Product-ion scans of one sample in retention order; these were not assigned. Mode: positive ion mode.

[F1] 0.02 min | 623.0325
strong (>30%): 623.0316 540.0032
medium (5-30%): 477.9850 558.0156 393.9636 475.9904 455.9816 413.9714 415.9676 541.0073 331.9428 351.9505 289.9313 457.9772
weak (<5%): 353.9468 269.9213 125.9668

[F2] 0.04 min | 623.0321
strong (>30%): 623.0317 540.0040 477.9859
medium (5-30%): 558.0151 475.9888 393.9642 455.9839 415.9678 413.9707 541.0076 331.9444 289.9321 351.9517
weak (<5%): 478.9805 457.9763

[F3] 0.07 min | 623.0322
strong (>30%): 623.0309 540.0040
medium (5-30%): 558.0164 477.9846 393.9642 475.9924 455.9835 415.9663 541.0068 413.9719 331.9455 351.9496 289.9323
weak (<5%): 457.9794 353.9465 269.9265 478.9913

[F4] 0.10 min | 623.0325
strong (>30%): 623.0319 540.0027
medium (5-30%): 477.9833 558.0133 393.9636 475.9879 455.9819 415.9659 413.9706 331.9445 541.0048 351.9490 457.9764
weak (<5%): 353.9474 559.0211 289.9330 333.9390

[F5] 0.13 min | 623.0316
strong (>30%): 623.0317 540.0039
medium (5-30%): 477.9856 558.0153 393.9624 455.9814 475.9897 413.9700 415.9650 331.9423 541.0075
weak (<5%): 351.9503 289.9278 457.9772

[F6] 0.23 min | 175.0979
strong (>30%): 70.0328
medium (5-30%): 130.0721 84.0505 116.0446 175.0979
weak (<5%): 158.0707 112.0589 98.0301 71.0358 71.0183 88.0452 131.0763

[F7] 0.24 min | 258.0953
strong (>30%): 124.9741 104.0792 184.0530
medium (5-30%): 86.0664 98.9554 166.0400
weak (<5%): 258.0972 105.0825 123.0292 185.0562 125.9776 124.0149 142.9862 124.0322 71.0410

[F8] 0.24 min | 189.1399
strong (>30%): 84.0506
medium (5-30%): 130.0625 144.1129 70.0336
weak (<5%): 144.0948 73.9918 85.0362 116.0437 72.0464 74.0378 67.0211 105.0775

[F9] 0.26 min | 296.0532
strong (>30%): 104.0790
medium (5-30%): 86.0660 236.9751 296.0535 230.1216
weak (<5%): 105.0828 116.0443 212.1100 242.0866 71.0406

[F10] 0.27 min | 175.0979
strong (>30%): 70.0327
medium (5-30%): 130.0713 84.0506 116.0430 175.0974 158.0700
weak (<5%): 112.0601 98.0321 71.0378 71.0172 130.0977 72.0465

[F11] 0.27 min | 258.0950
strong (>30%): 124.9743 104.0789 184.0533
medium (5-30%): 86.0661 98.9558 166.0407 123.0289 124.0140 258.0956
weak (<5%): 84.0507 71.0408 87.0702 105.0838 185.0567

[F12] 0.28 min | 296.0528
strong (>30%): 104.0790
medium (5-30%): 86.0661 236.9759 296.0521 230.1223
weak (<5%): 105.0822 258.1181 71.0410 116.0434 70.0323

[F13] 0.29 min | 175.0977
strong (>30%): 70.0328
medium (5-30%): 130.0714 84.0502 116.0441 158.0689 71.0374 175.0966 130.0990
weak (<5%): 71.0169 112.0599 72.0490 98.0308 115.0603 131.0741

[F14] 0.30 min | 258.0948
strong (>30%): 124.9740 104.0791 184.0528
medium (5-30%): 86.0665 166.0403 98.9556 124.0140 258.0947 124.0318
weak (<5%): 105.0824 84.0506 71.0402 130.0622 123.0303 185.0564 125.9780

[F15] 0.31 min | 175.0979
strong (>30%): 70.0330
medium (5-30%): 130.0723 84.0502 116.0450 175.0973 71.0350 158.0693
weak (<5%): 71.0170 112.0590 130.0988 98.0311 131.0760

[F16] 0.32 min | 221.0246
strong (>30%): 104.0793 138.0318
medium (5-30%): 120.0549 188.0715 84.0141 86.0673 132.0781 96.0152 87.9911 126.0290 97.0003 206.0835 130.0593 84.0501 70.0322 144.0418 98.0308 116.0465 161.0234 124.0479 143.0093 102.0271

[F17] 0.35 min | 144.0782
strong (>30%): 144.0783 84.0139 84.0498 70.0325
medium (5-30%): 58.0328 81.0405 82.0357 98.0695 98.0307 100.9880 126.0684 96.0514 84.9966 119.0271 54.9002 67.0211

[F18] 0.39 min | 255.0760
strong (>30%): 124.9912 152.0047
medium (5-30%): 211.0829 168.0012 136.0524 104.0793 255.0762 112.9895 67.0090 184.0536 120.0547 97.9774 125.9937 140.9880
weak (<5%): 86.0663 91.0249 119.0230 222.0390 153.9857 126.9871 162.0326 134.0357

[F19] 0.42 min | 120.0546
strong (>30%): 103.0262 91.0250 77.0075 105.0171
medium (5-30%): 95.0204 120.0546 118.0385 104.0294 102.0183 92.0297
weak (<5%): 78.0119 96.0249 93.0388 117.0314

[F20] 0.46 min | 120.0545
strong (>30%): 103.0261 77.0074 91.0248
medium (5-30%): 105.0167 95.0204 120.0548 104.0297 118.0391 102.0185 92.0289
weak (<5%): 78.0108 96.0245 106.0202 93.0398 80.0187 117.0335

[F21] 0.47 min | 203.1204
strong (>30%): 86.0665 146.0370 118.0388
medium (5-30%): 143.0497 132.0766 144.0574 132.0560 158.0950 70.0334 115.0277 142.0411 120.0543 84.0500 110.0433 130.0389 117.0328 170.0378 159.0709 175.0976 91.0246 82.0351 116.0433

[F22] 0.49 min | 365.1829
strong (>30%): 281.1360 230.1222 164.0851
medium (5-30%): 212.1104 329.1601 120.0546 86.0663 127.0079 196.1142 168.0441 311.1486 203.1204 194.0984 282.1400 132.0767 188.0505 231.1258 216.0694 128.0819 122.0339 168.0803 185.0776

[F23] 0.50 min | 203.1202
strong (>30%): 118.0388 146.0365 143.0491 144.0571 86.0665
medium (5-30%): 132.0562 142.0419 115.0275 170.0387 130.0400 159.0697 188.0507 91.0253 117.0345 132.0757 110.0431
weak (<5%): 120.0546 155.0379 158.0956 70.0331 103.0257 127.0291

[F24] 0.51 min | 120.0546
strong (>30%): 103.0263 77.0075 91.0246 105.0172
medium (5-30%): 95.0202 120.0551 104.0292 102.0188 118.0387 92.0275 93.0400
weak (<5%): 106.0207 78.0117 65.0056 117.0298

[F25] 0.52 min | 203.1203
strong (>30%): 118.0388 146.0366 143.0494 144.0570
medium (5-30%): 132.0558 86.0664 115.0276 142.0417 170.0386 130.0398 117.0316 188.0508 159.0689 91.0247 132.0761 110.0440
weak (<5%): 103.0263 120.0547 155.0370 119.0421 158.0952 160.0535

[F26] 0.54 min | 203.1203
strong (>30%): 118.0391 146.0368 143.0491 144.0568
medium (5-30%): 132.0559 86.0662 115.0272 142.0415 170.0385 130.0397 117.0317 159.0702 188.0509 91.0247 132.0758
weak (<5%): 155.0383 158.0943 120.0551 119.0419 110.0436 147.0397 145.0601

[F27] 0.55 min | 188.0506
strong (>30%): 118.0389 143.0493 115.0276 146.0366
medium (5-30%): 144.0565 142.0415 91.0250 117.0317 170.0390 86.0663 119.0418 155.0375 116.0282 162.0339
weak (<5%): 84.0507 144.0189 110.0437 141.0341 132.0561 145.0585 103.0254 145.0440

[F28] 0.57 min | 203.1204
strong (>30%): 118.0387 146.0365 143.0489 144.0570
medium (5-30%): 86.0663 132.0556 115.0276 142.0415 170.0391 130.0400 117.0326 159.0694 188.0510 91.0244 132.0762
weak (<5%): 155.0376 158.0959 147.0402 119.0422 120.0540 175.0991 116.0344

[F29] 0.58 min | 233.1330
strong (>30%): 86.0663 74.0283 120.0543 84.9980
medium (5-30%): 132.0762 72.0486 103.0268 187.1254 142.0991 169.1113 84.0512 110.0446
weak (<5%): 84.0133 130.0610 70.0335 69.0390 93.0409 130.0391 171.0340 142.0623 129.0782 143.0949

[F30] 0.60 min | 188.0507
strong (>30%): 118.0387 143.0488 115.0280 146.0366
medium (5-30%): 144.0561 91.0250 142.0412 117.0325 170.0385 86.0665 116.0318 119.0420 162.0322 155.0377
weak (<5%): 110.0440 103.0251 147.0390 84.0503 132.0758 144.0213 145.0593 127.0295

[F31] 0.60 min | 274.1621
strong (>30%): 86.0665 157.1115
medium (5-30%): 161.0703 110.0443 132.0772 175.0978 120.0545 129.0776 115.0602 156.0539
weak (<5%): 84.0500 87.0698 166.0282 158.0691 116.0439 158.0952 84.9980 203.1190 127.0104 69.0378 159.0708 70.0323

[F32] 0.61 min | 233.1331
strong (>30%): 86.0663 74.0288 120.0550 84.9983
medium (5-30%): 132.0766 72.0490 110.0439 84.0507 103.0263 187.1242 142.0998 87.0693 84.0141 169.1114
weak (<5%): 130.0398 130.0614 144.0787 129.0771 69.0381 93.0419 86.0014 173.0577

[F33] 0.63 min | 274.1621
strong (>30%): 86.0663 157.1111
medium (5-30%): 161.0698 120.0541 132.0768 110.0441 156.0546 129.0774 175.0979 185.1086 84.0506 70.0330 87.0691
weak (<5%): 115.0598 203.1200 166.0270 127.0074 158.0948 143.0945 158.0699 69.0377 72.0474

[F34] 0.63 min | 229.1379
strong (>30%): 116.0440 86.0664 70.0328
medium (5-30%): 72.0487 127.0072 84.0508 84.9981 166.0284 148.0158 69.0371 129.0768 110.0449
weak (<5%): 74.0296 229.1382 120.0540 71.0369 130.0675 117.0481 91.0252 142.0615 99.9925 87.0695

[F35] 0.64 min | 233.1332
strong (>30%): 86.0664 74.0284 120.0546 72.0489 84.9986
medium (5-30%): 132.0763 103.0263 110.0438 187.1239 84.0506 84.0138 142.0989 87.0703 169.1117
weak (<5%): 91.0243 69.0382 144.0795 75.0318 70.0323 126.1037 95.0281 130.0598

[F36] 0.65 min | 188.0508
strong (>30%): 118.0387 143.0490 115.0278
medium (5-30%): 146.0364 144.0566 142.0413 91.0249 117.0321 170.0390 86.0664 116.0299 119.0420
weak (<5%): 162.0338 155.0376 144.0209 147.0402 127.0287 188.0499

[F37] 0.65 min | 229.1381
strong (>30%): 86.0665 116.0444 70.0327 72.0490
medium (5-30%): 127.0072 84.9984 166.0286 84.0504 69.0382 74.0283 229.1365 132.0770
weak (<5%): 129.0758 130.0614 84.0132 148.0171 142.0625 110.0444 173.0588 156.0555 175.0966 117.0462

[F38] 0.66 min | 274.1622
strong (>30%): 86.0663 157.1114
medium (5-30%): 132.0763 161.0699 120.0543 175.0986 129.0770 110.0440 158.0959 115.0604 70.0323 87.0695 84.0508 156.0532 148.0160
weak (<5%): 144.0588 185.1087 112.0583 72.0482 116.0457 166.0311 143.0942

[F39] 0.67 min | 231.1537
strong (>30%): 86.0665 72.0489 116.0443 70.0330
medium (5-30%): 74.0283 84.9984 132.0778 127.0072 84.0507 69.0370
weak (<5%): 169.1126 87.0696 110.0433 117.0479 120.0554 144.0793 187.1243 84.0145 142.0604 129.0766 142.0983 86.0030

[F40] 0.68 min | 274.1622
strong (>30%): 86.0664 157.1114
medium (5-30%): 161.0702 132.0770 120.0548 175.0986 110.0437 129.0770 158.0952 70.0326 159.0687 115.0605 84.0503 87.0704 166.0289 156.0546
weak (<5%): 188.0517 203.1204 116.0442 272.1559 158.0702 128.0813

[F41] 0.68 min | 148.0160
strong (>30%): 120.0186 106.0012 148.0157
medium (5-30%): 92.0202 65.0056 84.0147 78.0029 91.0252 118.0387 121.0228 117.0307
weak (<5%): 84.0504 78.9863

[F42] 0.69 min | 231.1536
strong (>30%): 86.0664 72.0488 116.0439 70.0327 84.9983
medium (5-30%): 74.0283 132.0773 127.0070 84.0506 110.0443 69.0378
weak (<5%): 120.0537 229.1389 87.0696 117.0479 73.0524 144.0792 142.0621 142.0984 130.0405

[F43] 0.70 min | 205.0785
strong (>30%): 118.0388 146.0366 144.0568 143.0490
medium (5-30%): 132.0560 142.0413 170.0385 188.0508 130.0402 115.0275 159.0697 117.0328 91.0248 119.0419 147.0396
weak (<5%): 155.0375 86.0659 160.0537 116.0305 145.0598 133.0602 131.0450

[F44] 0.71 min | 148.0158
strong (>30%): 120.0183 148.0157 106.0010
medium (5-30%): 92.0204 84.0140 65.0061 118.0375 78.0024 117.0313 91.0250 121.0223
weak (<5%): 78.9872 93.0226 84.0496 119.0441 107.0059

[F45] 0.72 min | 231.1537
strong (>30%): 86.0662 72.0489 116.0442 70.0330 84.9984
medium (5-30%): 127.0070 74.0288 132.0775 84.0511 69.0376
weak (<5%): 87.0701 110.0444 117.0476 120.0544 144.0779 142.0636 73.0523 129.0779 86.0034 175.0981 173.0595

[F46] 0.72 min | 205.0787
strong (>30%): 118.0389 146.0364 144.0568 143.0491
medium (5-30%): 132.0560 142.0414 115.0277 159.0693 170.0385 130.0398 188.0504 117.0328 147.0400 119.0425 91.0245
weak (<5%): 155.0383 145.0596 160.0532 116.0320 133.0597

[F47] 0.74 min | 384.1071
strong (>30%): 252.0577
medium (5-30%): 162.0558 234.0463 192.0321 188.0385 136.0380 253.0599 120.0550 206.0490 301.1053
weak (<5%): 198.0725 264.1085 384.1072 349.1301 163.0571

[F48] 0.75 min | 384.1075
strong (>30%): 252.0577
medium (5-30%): 162.0558 188.0378 234.0463 192.0323 136.0380 206.0492 253.0610 120.0549 301.1061
weak (<5%): 198.0720 264.1089 384.1076 163.0589

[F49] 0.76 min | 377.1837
strong (>30%): 216.1056 293.1372 341.1605
medium (5-30%): 120.0545 198.0943 150.0684 188.0509 217.1085 116.0439 359.1713 86.0670 180.0814 185.0784 215.1206 234.1178 199.0986 342.1644
weak (<5%): 129.0773 72.0489 164.0862 242.0869 294.1404

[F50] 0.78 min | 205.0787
strong (>30%): 118.0388 146.0367 144.0569 143.0491
medium (5-30%): 132.0559 142.0415 170.0388 115.0277 130.0400 188.0507 159.0693 117.0327 91.0247 147.0401 119.0422
weak (<5%): 155.0375 145.0599 120.0548 160.0535 116.0318 103.0264 131.0449

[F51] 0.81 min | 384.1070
strong (>30%): 252.0574
medium (5-30%): 162.0556 234.0465 120.0549 192.0324 188.0411 136.0386 301.1054 253.0608 206.0499 211.1371 198.0724 274.1738
weak (<5%): 169.1139 264.1082 146.0362 384.1066 112.0596 86.0663 257.1454 163.0588 127.0083

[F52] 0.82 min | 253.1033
strong (>30%): 120.0549
medium (5-30%): 166.0649 112.0236 103.0258 121.0588
weak (<5%): 144.0571 131.0248 162.0675 207.0955 110.0444 84.0508 107.0216 86.0667 132.0554 70.0337 148.0887

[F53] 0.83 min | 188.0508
strong (>30%): 118.0390 143.0491 115.0275 146.0369
medium (5-30%): 144.0561 142.0415 91.0248 117.0322 170.0393 119.0426 116.0333 155.0375
weak (<5%): 147.0405 162.0339 127.0287 145.0577 144.0210 139.0217

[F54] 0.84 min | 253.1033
strong (>30%): 120.0547
medium (5-30%): 166.0649 112.0234 121.0580 103.0268
weak (<5%): 131.0247 110.0440 84.0499 132.0547 144.0587 86.0670 162.0682 107.0223 207.0959 156.0556 70.0330

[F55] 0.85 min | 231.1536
strong (>30%): 86.0663 116.0440 72.0489 70.0328
medium (5-30%): 127.0069 117.0473 84.0512 132.0770 69.0369 87.0698
weak (<5%): 129.0774 120.0545 110.0419 229.1369 73.0525 71.0361 132.0566 159.0690 130.0401 115.0268

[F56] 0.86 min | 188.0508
strong (>30%): 118.0388 143.0492 115.0274 146.0366
medium (5-30%): 144.0564 142.0412 91.0250 117.0324 170.0388 119.0415 116.0322
weak (<5%): 155.0377 147.0397 162.0331 128.0258 145.0598 139.0210

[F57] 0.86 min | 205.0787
strong (>30%): 118.0389 146.0366 143.0491 144.0568
medium (5-30%): 132.0559 142.0413 115.0275 170.0389 130.0401 159.0695 188.0510 117.0325 91.0249 147.0401 119.0426
weak (<5%): 155.0379 145.0605 160.0539 116.0312 133.0591

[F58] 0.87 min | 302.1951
strong (>30%): 86.0663 185.1444
medium (5-30%): 136.0371 72.0489 159.0900 116.0440 187.0887 189.1038 145.0732 70.0330 203.1211 87.0690 129.0765 110.0432 132.0768 141.0779 229.1380
weak (<5%): 84.0495 100.0487 137.0402 114.0657 186.0695

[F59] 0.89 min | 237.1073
strong (>30%): 120.0547
medium (5-30%): 132.0558 193.1148 166.0648 103.0259 121.0591
weak (<5%): 166.1005 212.1100 192.0822 131.0252 105.0431 178.0524 130.0396 107.0226 149.0364

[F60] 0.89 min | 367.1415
strong (>30%): 188.0509 146.0364 120.0548 144.0575 229.0797 156.0577
medium (5-30%): 130.0401 332.1017 110.0440 132.0557 170.0384 258.0986 168.0592 276.1083 183.0715 218.0490 172.0396 303.1227 189.0557 118.0387 136.0510 202.0665

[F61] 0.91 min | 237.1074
strong (>30%): 120.0547
medium (5-30%): 193.1143 166.0643 132.0558 121.0577 103.0261
weak (<5%): 166.1013 192.0826 131.0242 212.1093 105.0424 107.0216 149.0365 130.0403

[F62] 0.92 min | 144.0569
strong (>30%): 144.0567 115.0276 117.0317 91.0245
medium (5-30%): 118.0394 142.0413 116.0327 128.0254 127.0287 90.0163 89.0089 129.0277 77.0066
weak (<5%): 103.0244 141.0332 65.0048 140.0251 134.0363 92.0278 84.0156

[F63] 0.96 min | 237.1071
strong (>30%): 120.0547
medium (5-30%): 166.0647 132.0563 193.1143 103.0263 121.0578
weak (<5%): 192.0824 212.1104 166.1012 105.0421 131.0239 107.0220 110.0449 130.0397

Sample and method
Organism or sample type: Connopus acervatus
MS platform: impact HD
Setting: wild collected, mushroom festival, rural
Extract: methanol
Material: mushroom fruiting body tissue
Data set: Mount Pisgah Mushrooms 2019 Samples
Repository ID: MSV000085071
